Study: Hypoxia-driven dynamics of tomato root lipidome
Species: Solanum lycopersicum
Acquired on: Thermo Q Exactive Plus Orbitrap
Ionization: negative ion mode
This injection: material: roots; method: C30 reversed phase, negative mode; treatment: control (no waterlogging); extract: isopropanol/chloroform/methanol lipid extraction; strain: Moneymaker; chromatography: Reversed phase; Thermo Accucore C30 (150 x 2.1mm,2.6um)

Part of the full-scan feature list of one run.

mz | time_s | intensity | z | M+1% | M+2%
100.924 | 153 | 3.2e5 | - | - | -
117.935 | 154 | 3.2e5 | - | - | -
299.096 | 155 | 8.6e4 | - | - | -
115.879 | 155 | 6.7e4 | - | - | -
112.945 | 155 | 6.3e4 | - | - | -
144.866 | 155 | 6.2e4 | - | - | -
100.924 | 156 | 3.0e5 | - | - | -
344.093 | 156 | 2.4e5 | 1 | 20 | -
328.098 | 156 | 8.7e4 | - | - | -
113.988 | 156 | 2.6e5 | - | - | -
144.978 | 157 | 5.9e4 | - | - | -
144.980 | 157 | 5.8e4 | - | - | -
144.916 | 158 | 7.7e4 | - | - | -
112.980 | 158 | 7.5e4 | - | - | -
112.946 | 158 | 5.8e4 | - | - | -
142.928 | 158 | 5.0e5 | - | - | -
115.915 | 158 | 7.1e4 | - | - | -
112.980 | 159 | 7.3e4 | - | - | -
585.304 | 160 | 1.2e5 | - | - | -
144.867 | 160 | 5.8e4 | - | - | -
144.917 | 161 | 6.9e4 | - | - | -
112.981 | 161 | 6.2e4 | - | - | -
241.913 | 163 | 1.5e5 | - | - | -
171.946 | 165 | 1.3e5 | - | - | -
144.916 | 165 | 7.7e4 | - | - | -
174.925 | 166 | 1.2e5 | 1 | 17 | -
113.023 | 166 | 9.7e4 | - | - | -
115.959 | 166 | 6.9e4 | 1 | 13 | -
144.978 | 166 | 6.6e4 | - | - | -
100.924 | 166 | 3.3e5 | - | - | -
566.346 | 166 | 1.3e5 | - | - | -
115.915 | 166 | 7.4e4 | - | - | -
158.990 | 167 | 5.9e4 | - | - | -
117.918 | 168 | 3.2e5 | - | - | -
454.284 | 168 | 1.2e5 | - | - | -
115.878 | 168 | 6.1e4 | - | - | -
117.935 | 170 | 3.9e5 | - | - | -
101.932 | 170 | 2.9e5 | - | - | -
101.940 | 170 | 2.5e5 | - | - | -
129.935 | 170 | 6.4e4 | - | - | -
130.928 | 171 | 1.8e5 | - | - | -
144.917 | 171 | 8.4e4 | - | - | -
117.918 | 172 | 3.3e5 | - | - | -
144.867 | 172 | 6.6e4 | - | - | -
381.232 | 173 | 1.1e5 | - | - | -
115.960 | 173 | 7.7e4 | - | - | -
162.892 | 173 | 5.8e4 | - | - | -
112.946 | 173 | 5.7e4 | - | - | -
114.933 | 173 | 3.2e5 | - | - | -
115.915 | 173 | 8.0e4 | - | - | -
118.924 | 175 | 4.8e5 | - | - | -
131.914 | 175 | 3.6e5 | - | - | -
115.879 | 175 | 7.0e4 | - | - | -
112.980 | 175 | 6.6e4 | - | - | -
144.865 | 175 | 6.5e4 | - | - | -
112.945 | 175 | 6.3e4 | - | - | -
100.924 | 176 | 3.3e5 | - | - | -
572.384 | 176 | 1.1e5 | - | - | -
113.023 | 176 | 8.6e4 | - | - | -
226.978 | 178 | 1.7e5 | - | - | -
115.915 | 179 | 7.7e4 | - | - | -
112.980 | 179 | 7.2e4 | - | - | -
112.981 | 179 | 6.3e4 | - | - | -
444.124 | 180 | 1.4e5 | 1 | 30 | -
497.288 | 180 | 7.9e4 | - | - | -
115.880 | 180 | 6.7e4 | - | - | -
144.867 | 180 | 6.6e4 | - | - | -
144.917 | 181 | 7.0e4 | - | - | -
117.935 | 182 | 4.0e5 | - | - | -
134.921 | 182 | 1.0e5 | - | - | -
130.928 | 183 | 1.9e5 | - | - | -
484.331 | 184 | 2.1e5 | - | - | -
425.258 | 184 | 9.0e4 | 1 | 23 | -
144.917 | 184 | 7.8e4 | - | - | -
478.294 | 184 | 7.4e4 | 1 | 30 | -
144.979 | 184 | 7.1e4 | - | - | -
191.919 | 185 | 7.7e4 | - | - | -
473.282 | 185 | 6.5e4 | - | - | -
131.914 | 188 | 3.4e5 | - | - | -
295.228 | 188 | 3.9e5 | 1 | 20 | -
199.850 | 188 | 3.5e5 | - | - | -
821.418 | 188 | 1.7e5 | 1 | 47 | -
130.928 | 188 | 1.6e5 | - | - | -
524.299 | 188 | 1.2e5 | - | - | -
134.893 | 189 | 3.4e5 | - | - | -
144.979 | 190 | 6.7e4 | - | - | -
131.914 | 193 | 3.2e5 | - | - | -
718.430 | 193 | 9.0e4 | 1 | 41 | -
176.912 | 193 | 6.0e4 | - | - | -
187.097 | 193 | 4.4e5 | 1 | 12 | -
173.081 | 193 | 2.5e5 | 1 | 9 | -
163.896 | 193 | 2.1e5 | - | - | -
159.065 | 193 | 1.8e5 | - | - | -
131.034 | 193 | 1.8e5 | - | - | -
128.034 | 193 | 1.4e5 | - | - | -
117.018 | 193 | 1.2e5 | - | - | -
129.018 | 193 | 1.1e5 | - | - | -
180.973 | 193 | 9.1e4 | - | - | -
112.980 | 193 | 8.6e4 | - | - | -
145.086 | 193 | 8.2e4 | - | - | -
181.888 | 193 | 6.6e4 | - | - | -
115.915 | 193 | 6.5e4 | - | - | -
580.362 | 193 | 6.0e4 | - | - | -
130.050 | 193 | 5.5e4 | - | - | -
130.928 | 195 | 1.6e5 | - | - | -
113.023 | 195 | 9.8e4 | - | - | -
557.358 | 195 | 8.0e4 | 1 | 31 | -
112.981 | 195 | 6.8e4 | - | - | -
409.236 | 195 | 5.7e4 | - | - | -
173.117 | 196 | 6.0e4 | - | - | -
121.028 | 196 | 2.5e5 | 1 | 12 | -
279.072 | 196 | 2.5e5 | 1 | 15 | -
293.176 | 196 | 2.0e5 | 1 | 21 | -
219.014 | 196 | 9.4e4 | - | - | -
163.024 | 196 | 9.1e4 | - | - | -
251.041 | 196 | 8.5e4 | - | - | -
219.184 | 196 | 6.8e4 | - | - | -
116.034 | 196 | 6.1e4 | - | - | -
134.046 | 196 | 5.7e4 | - | - | -
131.914 | 197 | 3.1e5 | - | - | -
100.924 | 198 | 3.1e5 | - | - | -
221.081 | 199 | 6.9e4 | - | - | -
112.946 | 199 | 5.7e4 | - | - | -
179.891 | 199 | 1.5e5 | - | - | -
293.870 | 200 | 7.7e4 | - | - | -
101.940 | 200 | 2.3e5 | - | - | -
136.890 | 200 | 1.6e5 | - | - | -
100.924 | 201 | 2.9e5 | - | - | -
115.916 | 201 | 7.1e4 | - | - | -
113.925 | 203 | 5.0e5 | - | - | -
200.851 | 203 | 9.7e4 | - | - | -
101.940 | 204 | 2.3e5 | - | - | -
130.928 | 204 | 2.0e5 | - | - | -
144.916 | 204 | 8.4e4 | - | - | -
144.978 | 204 | 7.3e4 | - | - | -
193.930 | 204 | 6.2e4 | - | - | -
257.908 | 204 | 4.2e5 | - | - | -
117.935 | 204 | 4.0e5 | - | - | -
100.924 | 204 | 3.8e5 | - | - | -
213.918 | 204 | 1.4e5 | - | - | -
134.920 | 204 | 9.1e4 | - | - | -
115.915 | 204 | 8.3e4 | - | - | -
165.893 | 204 | 6.4e4 | - | - | -
135.894 | 204 | 6.2e4 | - | - | -
131.914 | 205 | 3.1e5 | - | - | -
130.928 | 205 | 1.6e5 | - | - | -
119.923 | 206 | 9.2e4 | - | - | -
144.865 | 206 | 6.8e4 | - | - | -
190.927 | 209 | 4.2e5 | - | - | -
100.924 | 209 | 3.0e5 | - | - | -
225.897 | 209 | 1.1e5 | - | - | -
146.938 | 209 | 9.1e4 | - | - | -
144.917 | 209 | 8.0e4 | - | - | -
144.928 | 211 | 7.6e4 | - | - | -
115.960 | 211 | 6.3e4 | - | - | -
144.980 | 211 | 6.2e4 | - | - | -
225.897 | 211 | 8.5e4 | - | - | -
113.023 | 211 | 7.7e4 | - | - | -
215.868 | 211 | 7.1e4 | - | - | -
121.028 | 212 | 1.5e5 | - | - | -
144.917 | 213 | 7.5e4 | - | - | -
134.893 | 217 | 3.9e5 | - | - | -
134.921 | 217 | 1.0e5 | - | - | -
144.916 | 219 | 9.0e4 | - | - | -
115.915 | 219 | 7.8e4 | - | - | -
115.879 | 219 | 6.9e4 | - | - | -
144.865 | 219 | 6.6e4 | - | - | -
112.980 | 219 | 6.5e4 | - | - | -
130.928 | 219 | 1.6e5 | - | - | -
835.434 | 220 | 1.4e5 | 1 | 44 | 15
225.897 | 221 | 6.6e4 | - | - | -
215.868 | 221 | 6.2e4 | - | - | -
100.924 | 222 | 3.6e5 | - | - | -
131.914 | 222 | 3.4e5 | - | - | -
115.879 | 222 | 7.2e4 | - | - | -
144.865 | 222 | 7.0e4 | - | - | -
112.945 | 222 | 5.8e4 | - | - | -
130.928 | 222 | 1.8e5 | - | - | -
115.915 | 223 | 7.6e4 | - | - | -
144.980 | 223 | 6.4e4 | - | - | -
115.960 | 223 | 6.4e4 | - | - | -
113.024 | 223 | 6.4e4 | - | - | -
117.935 | 223 | 4.0e5 | - | - | -
131.914 | 223 | 3.2e5 | - | - | -
144.917 | 223 | 8.5e4 | - | - | -
115.915 | 223 | 7.8e4 | - | - | -
112.980 | 223 | 6.9e4 | - | - | -
303.898 | 224 | 4.8e5 | 1 | 25 | 8
117.918 | 224 | 3.3e5 | - | - | -
113.023 | 225 | 7.7e4 | - | - | -
115.959 | 225 | 6.8e4 | 1 | 12 | -
101.923 | 226 | 1.0e5 | - | - | -
144.979 | 227 | 5.8e4 | - | - | -
134.893 | 228 | 3.9e5 | - | - | -
131.914 | 228 | 3.6e5 | - | - | -
100.924 | 228 | 3.5e5 | - | - | -
101.940 | 228 | 2.5e5 | - | - | -
422.140 | 228 | 1.7e5 | - | - | -
215.868 | 228 | 7.0e4 | - | - | -
225.897 | 228 | 6.5e4 | - | - | -
112.980 | 229 | 6.4e4 | - | - | -
112.981 | 229 | 5.8e4 | - | - | -
131.914 | 230 | 3.5e5 | - | - | -
144.866 | 231 | 6.5e4 | - | - | -
115.879 | 231 | 6.4e4 | - | - | -
112.945 | 231 | 6.0e4 | - | - | -
113.925 | 232 | 4.6e5 | - | - | -
193.930 | 232 | 5.6e4 | - | - | -
134.894 | 232 | 3.0e5 | - | - | -
271.228 | 233 | 3.4e5 | 1 | 20 | -
113.023 | 234 | 8.3e4 | - | - | -
115.915 | 234 | 6.7e4 | - | - | -
144.917 | 234 | 7.3e4 | - | - | -
144.867 | 234 | 5.6e4 | - | - | -
148.938 | 236 | 5.9e4 | - | - | -
142.928 | 236 | 4.9e5 | - | - | -
131.914 | 236 | 2.9e5 | - | - | -
112.980 | 236 | 6.0e4 | - | - | -
115.880 | 236 | 5.9e4 | - | - | -
100.924 | 238 | 3.1e5 | - | - | -
301.904 | 239 | 6.3e4 | - | - | -
117.935 | 240 | 4.2e5 | - | - | -
148.918 | 240 | 1.1e5 | - | - | -
737.397 | 240 | 7.6e4 | 1 | 39 | -
115.915 | 240 | 6.8e4 | - | - | -
115.960 | 240 | 6.7e4 | - | - | -
144.978 | 240 | 6.4e4 | 1 | 14 | -
100.924 | 242 | 3.0e5 | - | - | -
113.925 | 243 | 4.9e5 | - | - | -
117.935 | 243 | 4.0e5 | - | - | -
134.893 | 243 | 3.7e5 | - | - | -
131.914 | 243 | 3.3e5 | - | - | -
471.380 | 243 | 7.6e4 | 1 | 29 | -
115.879 | 243 | 7.1e4 | - | - | -
144.865 | 243 | 6.8e4 | - | - | -
112.945 | 243 | 5.9e4 | - | - | -
117.935 | 247 | 3.8e5 | - | - | -
100.924 | 247 | 2.8e5 | - | - | -
113.023 | 247 | 8.4e4 | - | - | -
115.959 | 247 | 6.4e4 | - | - | -
129.054 | 247 | 1.0e5 | - | - | -
221.081 | 247 | 6.3e4 | - | - | -
279.072 | 248 | 8.4e4 | - | - | -
112.980 | 248 | 6.6e4 | - | - | -
112.980 | 248 | 5.6e4 | - | - | -
134.893 | 249 | 4.0e5 | - | - | -
372.125 | 249 | 1.9e5 | - | - | -
327.127 | 249 | 7.1e4 | - | - | -
131.914 | 251 | 2.8e5 | - | - | -
231.931 | 252 | 1.8e5 | - | - | -
115.915 | 252 | 6.4e4 | - | - | -
100.924 | 253 | 3.4e5 | - | - | -
131.914 | 253 | 2.9e5 | - | - | -
130.928 | 253 | 1.7e5 | - | - | -
115.880 | 253 | 6.4e4 | - | - | -
144.866 | 253 | 6.3e4 | - | - | -
100.924 | 255 | 3.0e5 | - | - | -
144.917 | 255 | 7.4e4 | - | - | -
119.924 | 255 | 5.5e4 | - | - | -
115.916 | 256 | 5.8e4 | - | - | -
101.932 | 257 | 2.6e5 | - | - | -
144.867 | 257 | 6.6e4 | - | - | -
115.879 | 257 | 6.2e4 | - | - | -
117.918 | 258 | 3.0e5 | - | - | -
113.925 | 259 | 4.7e5 | - | - | -
117.935 | 259 | 4.3e5 | - | - | -
568.362 | 261 | 1.4e5 | 1 | 29 | -
134.894 | 262 | 3.3e5 | - | - | -
100.924 | 262 | 3.0e5 | - | - | -
144.917 | 262 | 8.4e4 | - | - | -
115.915 | 262 | 7.7e4 | - | - | -
115.960 | 262 | 6.6e4 | - | - | -
112.980 | 262 | 5.7e4 | - | - | -
144.979 | 262 | 6.4e4 | 1 | 16 | -
144.917 | 263 | 8.4e4 | - | - | -
117.935 | 264 | 4.1e5 | - | - | -
113.925 | 264 | 4.5e5 | - | - | -
131.914 | 264 | 3.1e5 | - | - | -
101.940 | 266 | 1.9e5 | - | - | -
134.894 | 267 | 3.3e5 | - | - | -
115.960 | 267 | 6.3e4 | - | - | -
115.880 | 268 | 6.3e4 | - | - | -
144.867 | 268 | 6.2e4 | - | - | -
417.876 | 269 | 6.6e4 | - | - | -
144.917 | 270 | 8.0e4 | - | - | -
112.981 | 270 | 5.6e4 | - | - | -
130.928 | 272 | 1.8e5 | - | - | -
100.924 | 272 | 3.2e5 | - | - | -
480.310 | 272 | 1.7e5 | 1 | 24 | -
112.980 | 272 | 5.7e4 | - | - | -
113.925 | 273 | 5.0e5 | - | - | -
117.935 | 273 | 4.6e5 | - | - | -
131.914 | 273 | 3.1e5 | - | - | -
115.915 | 273 | 7.8e4 | - | - | -
285.244 | 273 | 6.7e4 | 1 | 23 | -
113.023 | 273 | 1.1e5 | - | - | -
144.917 | 273 | 8.7e4 | - | - | -
144.980 | 273 | 7.0e4 | - | - | -
112.946 | 276 | 6.1e4 | - | - | -
115.961 | 277 | 5.9e4 | - | - | -
134.921 | 277 | 1.1e5 | - | - | -
100.924 | 277 | 3.5e5 | - | - | -
130.928 | 277 | 1.9e5 | - | - | -
121.028 | 277 | 1.7e5 | - | - | -
113.023 | 277 | 9.7e4 | - | - | -
279.072 | 277 | 9.4e4 | - | - | -
144.928 | 277 | 8.5e4 | - | - | -
115.960 | 277 | 7.4e4 | - | - | -
144.978 | 277 | 6.5e4 | - | - | -
134.893 | 278 | 4.7e5 | - | - | -
219.014 | 278 | 5.6e4 | - | - | -
112.980 | 278 | 8.6e4 | - | - | -
115.915 | 278 | 8.4e4 | - | - | -
144.917 | 278 | 8.2e4 | - | - | -
100.924 | 280 | 3.6e5 | - | - | -
131.914 | 280 | 3.4e5 | - | - | -
112.945 | 280 | 8.8e4 | - | - | -
115.879 | 280 | 7.6e4 | - | - | -
144.865 | 280 | 7.3e4 | - | - | -
112.980 | 281 | 8.9e4 | - | - | -
779.407 | 283 | 9.3e4 | - | - | -
144.917 | 284 | 7.3e4 | - | - | -
112.980 | 285 | 8.3e4 | - | - | -
115.916 | 285 | 7.1e4 | - | - | -
113.023 | 286 | 1.1e5 | - | - | -
131.914 | 288 | 3.2e5 | - | - | -
100.924 | 288 | 3.2e5 | - | - | -
112.945 | 288 | 9.1e4 | - | - | -
115.915 | 288 | 8.8e4 | - | - | -
115.879 | 288 | 7.7e4 | - | - | -
380.160 | 288 | 5.6e4 | - | - | -
112.980 | 288 | 9.3e4 | - | - | -
386.140 | 291 | 9.9e4 | - | - | -
117.918 | 292 | 3.3e5 | - | - | -
131.914 | 292 | 2.7e5 | - | - | -
113.023 | 292 | 1.6e5 | - | - | -
112.980 | 292 | 1.5e5 | - | - | -
144.916 | 292 | 8.9e4 | - | - | -
115.959 | 292 | 7.7e4 | - | - | -
159.039 | 292 | 5.7e4 | - | - | -
226.978 | 293 | 4.4e5 | 1 | 5 | -
113.988 | 293 | 3.9e5 | - | - | -
100.924 | 293 | 3.1e5 | - | - | -
159.978 | 293 | 3.1e5 | - | - | -
112.981 | 293 | 1.2e5 | - | - | -
101.923 | 293 | 1.1e5 | - | - | -
114.988 | 293 | 8.2e4 | - | - | -
158.990 | 293 | 8.2e4 | - | - | -
158.969 | 293 | 6.0e4 | - | - | -
128.927 | 293 | 5.7e4 | - | - | -
156.980 | 295 | 4.9e5 | - | - | -
131.914 | 295 | 2.9e5 | - | - | -
101.932 | 295 | 2.8e5 | - | - | -
130.928 | 295 | 1.9e5 | - | - | -
112.946 | 295 | 1.1e5 | - | - | -
115.916 | 295 | 7.8e4 | - | - | -
112.987 | 295 | 7.6e4 | - | - | -
349.242 | 295 | 6.0e4 | 1 | 23 | -
160.973 | 295 | 2.8e5 | - | - | -
379.158 | 295 | 2.6e5 | 1 | 26 | -
340.860 | 295 | 5.7e4 | - | - | -
113.023 | 296 | 1.2e5 | - | - | -
156.980 | 297 | 4.2e5 | 1 | 5 | -
425.158 | 297 | 2.0e5 | - | - | -
112.981 | 297 | 9.3e4 | - | - | -
279.233 | 297 | 7.3e4 | - | - | -
248.960 | 297 | 6.4e4 | - | - | -
118.923 | 298 | 4.1e5 | - | - | -
408.161 | 298 | 6.2e4 | - | - | -
113.023 | 299 | 1.2e5 | - | - | -
112.980 | 299 | 1.1e5 | - | - | -
538.133 | 299 | 5.7e4 | - | - | -
117.918 | 301 | 3.1e5 | - | - | -
131.914 | 301 | 2.7e5 | - | - | -
113.024 | 301 | 6.8e4 | - | - | -
100.924 | 301 | 3.2e5 | - | - | -
193.931 | 301 | 5.6e4 | - | - | -
259.901 | 302 | 1.4e5 | - | - | -
144.916 | 303 | 8.6e4 | - | - | -
128.927 | 303 | 6.0e4 | - | - | -
134.893 | 304 | 4.3e5 | - | - | -
213.918 | 304 | 6.5e4 | - | - | -
279.072 | 304 | 5.6e4 | - | - | -
134.894 | 305 | 4.0e5 | - | - | -
144.978 | 305 | 6.7e4 | - | - | -
100.924 | 306 | 3.1e5 | - | - | -
113.023 | 306 | 1.1e5 | - | - | -
386.140 | 306 | 1.2e5 | - | - | -
131.914 | 307 | 3.0e5 | - | - | -
144.917 | 307 | 8.7e4 | - | - | -
100.924 | 308 | 2.9e5 | - | - | -
115.915 | 308 | 8.3e4 | - | - | -
134.921 | 309 | 1.1e5 | - | - | -
115.879 | 309 | 8.3e4 | - | - | -
134.893 | 309 | 4.7e5 | - | - | -
131.914 | 309 | 2.9e5 | - | - | -
130.928 | 309 | 2.0e5 | - | - | -
112.980 | 309 | 9.7e4 | - | - | -
144.866 | 309 | 7.6e4 | - | - | -
265.144 | 310 | 9.5e4 | 1 | 23 | -
